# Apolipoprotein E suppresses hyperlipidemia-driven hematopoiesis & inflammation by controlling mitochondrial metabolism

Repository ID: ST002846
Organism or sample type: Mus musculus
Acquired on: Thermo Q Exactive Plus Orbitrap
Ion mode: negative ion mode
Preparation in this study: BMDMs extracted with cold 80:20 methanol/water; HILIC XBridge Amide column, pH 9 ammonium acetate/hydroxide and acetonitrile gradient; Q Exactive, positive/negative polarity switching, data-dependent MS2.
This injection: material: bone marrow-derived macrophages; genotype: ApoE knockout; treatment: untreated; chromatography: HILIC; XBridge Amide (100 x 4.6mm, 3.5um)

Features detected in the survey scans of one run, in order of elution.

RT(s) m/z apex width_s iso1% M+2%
195 483.2968 6.0e6 7 28 6
195 315.2545 3.6e6 8 17 -
195 351.2215 2.8e6 8 17 -
195 353.2103 2.1e6 8 16 8
195 337.2365 1.7e6 8 23 -
195 511.4735 1.4e6 7 - -
195 267.2331 1.1e6 7 - -
195 369.9807 1.1e6 8 - -
197 241.2174 9.0e6 10 16 -
197 253.2176 3.3e6 10 16 34
198 249.1532 7.1e6 12 15 5
198 245.1396 2.7e6 10 12 -
198 301.2024 2.7e6 10 16 -
198 215.1291 1.5e6 18 12 -
200 227.2019 2.5e7 8 15 -
200 119.0351 9.7e6 10 - -
200 255.1242 5.6e6 12 14 -
200 183.1393 5.3e6 8 11 -
200 211.1342 3.2e6 10 - -
200 138.0198 1.2e6 8 - -
202 213.1863 2.3e7 8 13 1
202 297.2438 4.1e6 12 20 -
202 144.0457 1.1e6 8 15 -
202 291.1604 1.1e6 10 - -
203 235.1376 2.3e6 12 10 4
203 178.8807 1.5e6 7 - -
203 225.1862 1.2e6 10 17 -
205 199.1344 1.8e7 10 11 -
205 146.9086 5.9e6 8 - -
205 295.1555 3.1e6 8 17 -
205 121.0296 2.8e6 10 7 -
205 148.9067 2.8e6 7 - -
205 223.7985 2.1e6 5 - -
205 114.9363 1.8e6 7 - -
205 279.1604 1.6e6 10 20 13
205 221.8008 1.4e6 5 - -
205 244.8070 1.3e6 5 - -
205 246.8049 1.2e6 5 - -
205 235.8412 1.2e6 7 - -
205 283.2282 1.2e6 13 16 -
205 225.7961 1.2e6 5 - -
207 199.1705 6.3e7 8 13 -
207 60.0171 5.0e6 75 - -
207 299.2594 2.9e6 10 16 -
207 277.1448 2.8e6 8 17 -
207 61.0180 2.7e6 85 - -
207 360.7152 1.6e6 15 - -
207 112.9857 1.5e6 12 - -
207 362.7149 1.5e6 15 - -
207 259.1916 1.2e6 8 - -
207 336.7429 1.2e6 8 - -
208 269.2124 1.7e7 12 15 -
208 211.1706 1.3e6 12 15 -
210 126.9052 2.7e7 8 - -
210 405.6725 4.5e6 8 - -
210 407.6707 3.7e6 8 - -
210 306.7689 1.9e6 10 - -
210 69.0095 1.1e6 112 - -
212 185.1548 2.0e7 8 12 -
212 316.7395 7.5e6 8 - -
212 215.8378 7.4e6 8 - -
212 318.7377 3.3e6 8 - -
212 217.8360 3.0e6 8 - -
212 315.7345 3.0e6 10 - -
212 313.7365 2.5e6 12 - -
212 304.7707 2.1e6 10 - -
212 224.8037 1.6e6 12 - -
212 317.7323 1.1e6 10 - -
213 185.1186 2.5e7 8 10 -
213 255.1969 6.6e6 10 14 -
213 273.1345 3.0e6 8 12 -
215 114.9364 3.4e6 10 - -
215 214.8330 1.8e6 23 - -
215 212.8350 1.7e6 30 - -
215 213.1135 1.4e6 21 12 -
217 271.2280 1.1e7 10 16 1
217 89.0247 2.1e6 40 - -
217 257.1761 2.0e6 13 14 -
218 171.1393 2.1e7 8 10 -
218 123.9022 1.5e7 15 1 75
218 241.1811 1.1e7 10 14 -
218 199.0978 4.0e6 10 10 -
218 127.8974 2.2e6 15 - -
218 116.9346 1.6e6 20 - -
220 309.1711 7.8e6 10 17 2
220 269.1396 7.3e6 8 13 -
220 215.1654 6.8e6 10 - -
220 243.1603 3.3e6 10 13 -
222 293.1761 6.5e6 8 19 -
223 257.2124 5.5e6 13 16 -
223 239.0328 2.0e6 8 - -
223 722.5175 1.4e6 7 48 10
225 157.1235 7.3e7 8 10 -
225 447.1349 7.9e6 7 18 -
225 341.1612 1.1e6 8 14 -
226 227.1655 1.3e7 8 13 -
226 229.1447 3.8e6 18 13 -
226 185.0821 1.5e6 15 10 -
226 164.0719 1.3e6 7 - -
228 145.0872 6.3e6 10 8 -
228 273.1709 5.7e6 10 14 -
228 187.0978 4.0e6 21 9 7
228 130.0875 3.7e6 413 5 -
228 223.7985 2.1e6 12 - -
228 301.0519 2.1e6 12 - -
228 65.0145 1.7e6 129 - -
228 221.8007 1.5e6 13 - -
228 191.1080 1.2e6 8 - -
228 225.7961 1.1e6 21 - -
228 127.0766 1.1e6 8 - -
230 159.0664 1.0e7 8 7 -
230 243.1967 1.0e7 8 15 -
230 115.0766 6.4e6 8 6 -
230 267.1603 4.6e6 8 15 -
230 265.0751 4.3e6 71 8 -
230 273.0981 2.8e6 8 12 -
230 171.0124 1.8e6 8 - -
231 213.1499 1.5e7 8 12 -
231 143.1079 6.1e6 7 7 -
231 173.0822 5.4e6 13 6 -
231 215.1291 3.2e6 12 11 -
231 265.1481 2.1e6 8 13 -
231 283.1917 2.0e6 10 16 -
233 173.1185 4.2e7 7 9 -
233 253.1448 2.1e7 7 14 -
233 215.1654 2.1e7 7 11 -
233 187.1342 1.4e7 7 11 -
233 177.0923 1.2e7 7 11 -
233 185.1185 1.1e7 8 10 -
233 201.1498 9.4e6 15 10 -
233 129.0559 9.2e6 8 6 -
233 199.1342 9.0e6 7 12 -
233 229.1810 8.4e6 10 12 -
233 333.0919 7.7e6 5 20 4
233 353.0495 7.5e6 5 19 -
233 227.1291 7.3e6 7 12 -
233 201.1135 6.7e6 8 10 -
233 221.0820 4.2e6 7 11 -
233 192.0491 3.5e6 5 12 -
233 163.0767 2.7e6 7 11 -
233 285.2074 2.5e6 7 15 -
233 209.1549 2.5e6 7 - -
233 129.0922 2.1e6 10 - -
233 287.2229 2.1e6 7 18 -
233 554.3483 2.0e6 5 26 -
233 391.2859 1.9e6 7 30 -
233 257.1761 1.9e6 8 13 -
233 255.1604 1.9e6 13 16 -
233 231.1603 1.8e6 8 14 -
233 289.1214 1.6e6 5 - -
233 193.0871 1.6e6 5 14 -
233 245.1760 1.6e6 7 - -
233 582.3795 1.6e6 5 38 -
233 217.1447 1.5e6 8 11 -
233 243.1239 1.5e6 10 10 -
233 259.1552 1.4e6 8 17 -
233 500.2785 1.4e6 5 - -
233 259.1915 1.4e6 8 13 -
233 203.1291 1.3e6 8 - -
233 245.1396 1.3e6 10 16 -
233 213.0771 1.2e6 8 - -
233 231.1239 1.1e6 8 - -
233 271.1916 1.1e6 7 - -
233 227.0928 1.1e6 8 - -
233 273.2072 1.1e6 7 - -
235 171.1029 1.8e7 8 8 -
235 211.0978 2.1e6 8 11 -
235 157.0508 1.9e6 12 - -
235 189.1135 1.8e6 8 12 -
235 242.1763 1.8e6 7 11 -
235 215.0928 1.2e6 10 - -
236 159.1028 6.7e6 12 7 -
236 82.9545 2.8e6 12 - -
238 201.0258 1.2e6 27 10 15
240 132.8680 1.7e6 12 - -
240 217.0032 1.6e6 20 8 -
241 134.8948 2.4e6 7 - -
243 155.0019 5.9e6 214 3 -
243 89.0247 2.9e6 8 4 -
245 116.0718 1.4e6 256 - -
247 61.9883 4.2e7 5 - -
250 243.8994 7.2e7 36 1 39
250 60.0172 4.1e6 7 - -
250 225.9268 1.1e6 34 - -
252 210.9500 1.7e7 29 14 1
252 247.8925 3.8e6 34 - -
253 61.9883 9.6e7 10 - -
257 211.9468 1.9e7 27 - -
257 201.0771 1.2e6 24 12 -
258 209.9492 1.4e8 29 - -
258 244.8972 2.4e7 34 - -
258 146.9661 1.2e7 50 - -
258 161.9138 7.0e6 37 - -
258 198.9045 2.9e6 29 - -
258 248.8937 1.6e6 27 - -
258 124.9841 1.3e6 34 - -
260 197.9065 1.2e6 20 - -
263 61.9883 9.9e7 14 - -
263 60.0172 4.0e6 8 2 -
263 89.0247 2.6e6 7 - -
